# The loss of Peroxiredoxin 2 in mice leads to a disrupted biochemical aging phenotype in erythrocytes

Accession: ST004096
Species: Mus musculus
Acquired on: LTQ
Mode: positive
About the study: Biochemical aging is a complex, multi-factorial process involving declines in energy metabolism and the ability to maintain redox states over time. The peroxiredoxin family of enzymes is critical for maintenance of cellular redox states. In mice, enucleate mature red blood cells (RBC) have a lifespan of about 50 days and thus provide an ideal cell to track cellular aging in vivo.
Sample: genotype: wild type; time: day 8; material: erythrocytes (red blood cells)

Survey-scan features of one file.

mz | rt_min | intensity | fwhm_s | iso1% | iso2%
571.2 | 6.27 | 9.5e3 | 4 | - | -
234.1 | 6.28 | 6.7e4 | 19 | - | -
223.1 | 6.28 | 4.2e4 | 24 | - | -
792.4 | 6.28 | 3.7e4 | 3 | - | -
162.3 | 6.28 | 2.8e4 | 4 | - | -
480.1 | 6.28 | 2.5e4 | 3 | 48 | -
450.0 | 6.28 | 2.5e4 | 2 | - | -
874.0 | 6.28 | 2.2e4 | 2 | - | -
823.7 | 6.28 | 2.2e4 | 3 | - | -
319.9 | 6.28 | 2.0e4 | 10 | - | -
629.7 | 6.28 | 1.8e4 | 4 | - | -
540.2 | 6.28 | 1.8e4 | 2 | - | -
263.1 | 6.28 | 1.8e4 | 18 | - | -
317.2 | 6.28 | 1.7e4 | 14 | - | -
867.5 | 6.28 | 1.6e4 | 2 | - | -
315.0 | 6.28 | 1.6e4 | 15 | - | -
918.5 | 6.28 | 1.3e4 | 3 | - | -
611.2 | 6.28 | 1.2e4 | 2 | - | -
389.3 | 6.28 | 1.2e4 | 6 | - | -
600.3 | 6.28 | 1.2e4 | 3 | - | -
640.2 | 6.28 | 1.2e4 | 2 | - | -
624.7 | 6.28 | 9.3e3 | 2 | - | -
641.2 | 6.28 | 8.7e3 | 3 | - | -
413.5 | 6.28 | 2.3e4 | 2 | - | -
518.7 | 6.28 | 2.2e4 | 5 | - | -
265.1 | 6.28 | 2.2e4 | 11 | - | -
802.9 | 6.28 | 2.0e4 | 2 | - | -
242.1 | 6.28 | 1.9e4 | 12 | - | -
663.3 | 6.28 | 1.9e4 | 6 | - | -
266.1 | 6.28 | 1.3e4 | 7 | - | -
929.4 | 6.28 | 1.3e4 | 3 | - | -
878.2 | 6.28 | 1.1e4 | 3 | - | -
443.0 | 6.29 | 1.1e4 | 2 | - | -
704.4 | 6.29 | 8.9e3 | 3 | - | -
148.2 | 6.30 | 5.4e4 | 25 | - | -
320.8 | 6.30 | 3.0e4 | 7 | - | -
546.1 | 6.30 | 2.9e4 | 2 | - | -
281.1 | 6.30 | 2.0e4 | 23 | - | -
570.1 | 6.30 | 1.9e4 | 3 | - | -
347.2 | 6.30 | 1.8e4 | 4 | - | -
386.4 | 6.30 | 1.7e4 | 9 | - | -
810.0 | 6.30 | 1.6e4 | 2 | - | -
342.2 | 6.30 | 1.2e4 | 3 | - | -
552.2 | 6.30 | 9.6e3 | 2 | - | -
508.4 | 6.30 | 9.1e3 | 2 | - | -
497.1 | 6.30 | 8.8e3 | 3 | - | -
609.3 | 6.30 | 7.5e3 | 2 | - | -
633.8 | 6.30 | 6.7e3 | 3 | 48 | -
317.6 | 6.30 | 2.3e4 | 2 | - | -
214.1 | 6.30 | 2.3e4 | 12 | - | -
449.2 | 6.30 | 9.7e3 | 3 | - | -
246.0 | 6.31 | 5.9e4 | 5 | - | -
340.3 | 6.31 | 2.3e4 | 10 | - | -
288.1 | 6.31 | 2.0e4 | 17 | - | -
274.1 | 6.31 | 2.0e4 | 11 | - | -
237.1 | 6.31 | 1.7e4 | 16 | - | -
261.1 | 6.31 | 1.5e4 | 14 | - | -
335.0 | 6.31 | 1.3e4 | 4 | - | -
378.8 | 6.31 | 1.0e4 | 4 | - | -
374.2 | 6.31 | 9.3e3 | 6 | - | -
462.0 | 6.31 | 7.8e3 | 6 | - | -
338.0 | 6.31 | 3.6e4 | 8 | - | -
256.2 | 6.31 | 3.1e4 | 10 | - | -
220.1 | 6.31 | 2.7e4 | 23 | - | -
316.2 | 6.31 | 2.1e4 | 7 | - | -
292.1 | 6.31 | 2.0e4 | 5 | - | -
291.1 | 6.31 | 1.7e4 | 4 | - | -
341.2 | 6.31 | 1.2e4 | 10 | - | -
371.4 | 6.31 | 1.1e4 | 2 | - | -
485.4 | 6.31 | 8.4e3 | 3 | - | -
114.2 | 6.32 | 4.3e4 | 32 | - | -
245.1 | 6.32 | 3.9e4 | 7 | - | -
229.1 | 6.32 | 3.9e4 | 7 | - | -
230.1 | 6.32 | 2.5e4 | 9 | - | -
262.1 | 6.32 | 2.4e4 | 7 | - | -
305.8 | 6.32 | 1.7e4 | 3 | - | -
349.1 | 6.32 | 9.6e3 | 8 | - | -
358.1 | 6.32 | 7.8e3 | 10 | - | -
172.1 | 6.33 | 6.5e4 | 6 | - | -
806.1 | 6.33 | 4.3e4 | 3 | - | -
400.8 | 6.33 | 3.0e4 | 2 | - | -
269.1 | 6.33 | 2.8e4 | 9 | - | -
215.1 | 6.33 | 2.3e4 | 21 | - | -
247.1 | 6.33 | 2.1e4 | 6 | - | -
290.1 | 6.33 | 2.0e4 | 4 | - | -
216.1 | 6.33 | 1.9e4 | 31 | - | -
275.1 | 6.33 | 1.8e4 | 16 | - | -
468.8 | 6.33 | 1.6e4 | 14 | - | -
318.0 | 6.33 | 1.5e4 | 3 | - | -
352.2 | 6.33 | 1.1e4 | 5 | - | -
351.1 | 6.33 | 7.8e3 | 10 | - | -
258.1 | 6.34 | 2.1e4 | 11 | - | -
415.4 | 6.34 | 1.6e4 | 8 | - | -
366.2 | 6.34 | 1.4e4 | 3 | - | -
531.9 | 6.34 | 8.6e3 | 2 | - | -
171.2 | 6.34 | 4.6e4 | 37 | - | -
251.1 | 6.34 | 2.2e4 | 22 | - | -
248.1 | 6.34 | 1.9e4 | 14 | - | -
803.9 | 6.34 | 1.6e4 | 8 | - | -
357.0 | 6.34 | 8.0e3 | 11 | - | -
186.1 | 6.35 | 6.6e4 | 26 | - | -
340.2 | 6.35 | 2.1e4 | 8 | - | -
311.1 | 6.35 | 2.1e4 | 8 | - | -
309.9 | 6.35 | 1.8e4 | 7 | - | -
341.9 | 6.35 | 1.4e4 | 4 | - | -
364.0 | 6.35 | 1.4e4 | 8 | - | -
106.2 | 6.35 | 9.1e3 | 5 | - | -
124.2 | 6.36 | 5.7e4 | 33 | - | -
225.1 | 6.36 | 2.2e4 | 21 | - | -
272.1 | 6.36 | 2.2e4 | 24 | - | -
231.1 | 6.36 | 2.2e4 | 19 | - | -
241.1 | 6.36 | 2.2e4 | 10 | - | -
282.1 | 6.36 | 1.7e4 | 7 | - | -
365.1 | 6.36 | 1.2e4 | 4 | - | -
147.1 | 6.36 | 6.5e4 | 23 | - | -
202.0 | 6.36 | 6.5e4 | 14 | - | -
278.2 | 6.36 | 4.4e4 | 14 | - | -
134.2 | 6.36 | 2.6e4 | 13 | - | -
227.1 | 6.36 | 2.5e4 | 16 | - | -
244.1 | 6.36 | 2.2e4 | 9 | - | -
228.1 | 6.36 | 1.8e4 | 14 | - | -
118.2 | 6.36 | 1.7e4 | 20 | - | -
160.1 | 6.36 | 1.5e4 | 25 | - | -
144.2 | 6.36 | 1.4e4 | 26 | - | -
388.5 | 6.36 | 1.4e4 | 4 | - | -
339.1 | 6.36 | 1.4e4 | 7 | - | -
434.2 | 6.36 | 7.5e3 | 8 | - | -
136.2 | 6.37 | 6.0e4 | 14 | - | -
184.1 | 6.37 | 5.1e4 | 19 | - | -
130.2 | 6.37 | 4.1e4 | 10 | - | -
193.2 | 6.37 | 3.6e4 | 18 | - | -
213.1 | 6.37 | 2.8e4 | 21 | - | -
190.1 | 6.37 | 2.6e4 | 13 | - | -
141.2 | 6.37 | 2.5e4 | 14 | - | -
104.2 | 6.37 | 1.9e4 | 23 | - | -
332.2 | 6.37 | 8.1e3 | 4 | - | -
409.6 | 6.38 | 4.6e4 | 8 | - | -
323.4 | 6.38 | 4.2e4 | 16 | - | -
385.3 | 6.38 | 3.6e4 | 17 | - | -
295.0 | 6.38 | 3.1e4 | 10 | - | -
158.2 | 6.38 | 1.7e4 | 32 | - | -
363.5 | 6.38 | 1.6e4 | 6 | - | -
253.1 | 6.38 | 1.6e4 | 12 | - | -
128.2 | 6.38 | 1.4e4 | 21 | - | -
334.4 | 6.38 | 1.2e4 | 3 | - | -
348.1 | 6.38 | 1.0e4 | 5 | - | -
374.6 | 6.38 | 9.0e3 | 5 | - | -
433.6 | 6.38 | 7.0e3 | 5 | - | -
507.7 | 6.38 | 6.9e3 | 4 | - | -
325.3 | 6.38 | 6.6e4 | 10 | - | -
329.5 | 6.38 | 2.7e4 | 3 | - | -
162.1 | 6.38 | 2.7e4 | 22 | - | -
287.1 | 6.38 | 2.2e4 | 10 | - | -
309.0 | 6.38 | 2.1e4 | 14 | - | -
140.2 | 6.38 | 1.5e4 | 11 | - | -
413.6 | 6.38 | 1.3e4 | 2 | - | -
306.2 | 6.38 | 1.2e4 | 4 | - | -
525.4 | 6.38 | 9.1e3 | 4 | - | -
445.8 | 6.38 | 7.7e3 | 2 | - | -
517.1 | 6.38 | 7.1e3 | 12 | - | -
156.1 | 6.39 | 1.3e4 | 30 | - | -
335.2 | 6.39 | 8.5e3 | 4 | - | -
378.2 | 6.39 | 8.1e3 | 3 | - | -
364.8 | 6.39 | 7.6e3 | 4 | - | -
333.2 | 6.39 | 6.8e3 | 6 | - | -
805.5 | 6.40 | 4.5e4 | 8 | - | -
183.1 | 6.40 | 4.3e4 | 25 | - | -
285.1 | 6.40 | 2.4e4 | 14 | - | -
243.1 | 6.40 | 1.9e4 | 17 | - | -
305.2 | 6.40 | 1.0e4 | 2 | - | -
366.4 | 6.40 | 7.5e3 | 6 | - | -
209.2 | 6.40 | 4.6e4 | 9 | - | -
400.4 | 6.40 | 1.3e4 | 6 | - | -
445.0 | 6.40 | 7.3e3 | 3 | - | -
211.0 | 6.41 | 3.2e4 | 25 | - | -
299.1 | 6.41 | 3.0e4 | 19 | - | -
266.1 | 6.42 | 1.3e4 | 9 | - | -
345.0 | 6.42 | 1.1e4 | 6 | - | -
526.2 | 6.42 | 3.0e4 | 7 | - | -
188.1 | 6.42 | 2.8e4 | 26 | - | -
370.4 | 6.42 | 2.1e4 | 21 | - | -
462.0 | 6.42 | 8.2e3 | 4 | - | -
170.1 | 6.43 | 3.7e4 | 26 | - | -
300.1 | 6.43 | 2.2e4 | 25 | - | -
320.5 | 6.43 | 8.3e3 | 4 | - | -
146.2 | 6.44 | 2.4e4 | 17 | - | -
330.0 | 6.44 | 2.3e4 | 7 | - | -
432.2 | 6.44 | 7.5e3 | 3 | - | -
428.1 | 6.44 | 7.2e3 | 2 | - | -
111.2 | 6.44 | 7.1e3 | 23 | - | -
414.8 | 6.44 | 6.9e3 | 6 | - | -
483.9 | 6.44 | 6.8e3 | 3 | - | -
286.1 | 6.44 | 2.2e4 | 15 | - | -
312.0 | 6.44 | 1.9e4 | 5 | - | -
527.2 | 6.44 | 1.6e4 | 6 | - | -
606.9 | 6.44 | 9.5e3 | 13 | - | -
303.1 | 6.44 | 7.3e3 | 5 | - | -
377.5 | 6.44 | 6.9e3 | 4 | - | -
409.2 | 6.45 | 2.0e4 | 9 | - | -
142.2 | 6.45 | 1.2e4 | 19 | - | -
